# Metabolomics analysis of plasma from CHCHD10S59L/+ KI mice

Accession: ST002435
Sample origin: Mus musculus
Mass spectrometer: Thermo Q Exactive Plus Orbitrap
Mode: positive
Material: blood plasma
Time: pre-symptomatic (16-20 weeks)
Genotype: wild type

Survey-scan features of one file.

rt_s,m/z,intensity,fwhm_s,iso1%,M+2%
68,233.154,3.4e5,7,-,-
68,207.102,3.2e5,4,-,-
68,755.604,2.1e6,4,30,-
68,347.186,1.8e6,5,20,-
68,365.197,1.6e6,5,30,-
68,733.543,1.4e6,4,45,-
68,720.566,1.1e6,4,57,-
68,397.384,9.3e5,5,-,-
68,638.339,8.7e5,3,48,-
68,299.201,8.7e5,4,-,-
68,778.597,8.5e5,4,42,-
68,205.123,7.8e5,4,-,-
68,766.564,6.9e5,3,-,-
68,217.196,6.0e5,5,-,-
68,329.176,6.0e5,5,-,-
68,381.192,5.9e5,5,-,-
68,167.071,5.8e5,5,-,-
68,375.218,5.8e5,5,-,-
68,558.490,5.5e5,3,-,-
68,782.559,4.8e5,4,-,-
68,715.532,4.8e5,4,-,-
68,181.086,4.7e5,2,-,-
68,227.128,4.2e5,4,-,-
68,313.181,4.2e5,4,-,-
68,155.086,4.0e5,5,-,-
68,233.118,4.0e5,5,-,-
68,576.467,3.9e5,3,-,-
68,699.536,3.8e5,3,-,-
68,747.521,3.7e5,3,-,-
68,119.069,2.9e5,5,-,-
69,331.191,1.6e6,5,-,-
69,770.594,1.6e6,4,48,-
69,621.312,1.4e6,3,37,-
69,682.366,1.1e6,3,36,-
69,786.590,9.7e5,4,49,-
69,717.548,8.2e5,5,58,-
69,363.181,7.1e5,4,-,-
69,446.373,6.9e5,5,-,-
69,339.290,6.3e5,5,-,-
69,785.578,6.3e5,4,-,-
69,800.570,5.3e5,4,-,-
69,277.181,5.2e5,6,-,-
69,458.319,5.0e5,2,-,-
69,275.165,5.0e5,4,-,-
69,642.532,4.8e5,3,-,-
69,792.577,4.8e5,4,-,-
69,381.317,4.6e5,6,-,-
69,408.370,4.4e5,2,-,-
69,345.171,4.1e5,4,-,-
69,556.439,3.9e5,2,-,-
69,584.469,3.9e5,2,-,-
69,389.197,3.9e5,5,-,-
69,802.585,3.8e5,3,-,-
69,808.572,3.2e5,3,-,-
69,159.081,3.2e5,5,-,-
69,487.373,2.8e5,2,-,-
69,431.180,2.1e6,3,32,-
69,149.024,1.8e6,4,-,-
69,353.233,9.9e5,5,23,-
69,735.555,9.6e5,3,-,-
69,391.285,9.4e5,5,-,-
69,703.568,9.1e5,4,61,-
69,430.288,9.1e5,3,-,-
69,397.348,8.3e5,6,-,-
69,661.557,8.1e5,4,-,-
69,531.408,7.8e5,3,-,-
69,369.229,7.4e5,5,-,-
69,459.342,6.9e5,3,-,-
69,293.176,6.4e5,5,-,-
69,461.400,5.9e5,3,-,-
69,193.086,5.3e5,5,-,-
69,488.327,5.2e5,3,-,-
69,696.507,5.0e5,2,-,-
69,551.411,4.7e5,2,-,-
69,558.454,4.6e5,2,-,-
69,528.427,4.3e5,2,-,-
69,183.102,4.2e5,5,-,-
69,606.479,4.1e5,3,-,-
69,555.443,4.0e5,1,-,-
69,541.317,3.7e5,2,-,-
69,373.202,3.7e5,4,-,-
69,169.101,3.6e5,5,-,-
69,716.534,3.6e5,2,-,-
69,219.102,3.6e5,4,-,-
69,201.128,3.4e5,7,-,-
69,116.063,2.9e5,4,-,-
69,765.533,2.4e5,2,-,-
69,363.312,8.3e5,2,-,-
69,157.102,6.7e5,8,-,-
69,751.552,5.6e5,4,-,-
69,141.070,5.0e5,7,-,-
69,313.275,4.5e5,4,-,-
69,209.118,3.8e5,5,-,-
69,215.107,3.1e5,3,-,-
69,255.211,2.7e5,4,-,-
69,239.128,2.7e5,3,-,-
69,530.314,1.4e6,2,32,-
69,460.295,1.2e6,2,-,-
69,484.307,1.1e6,3,-,-
69,513.286,1.0e6,3,32,-
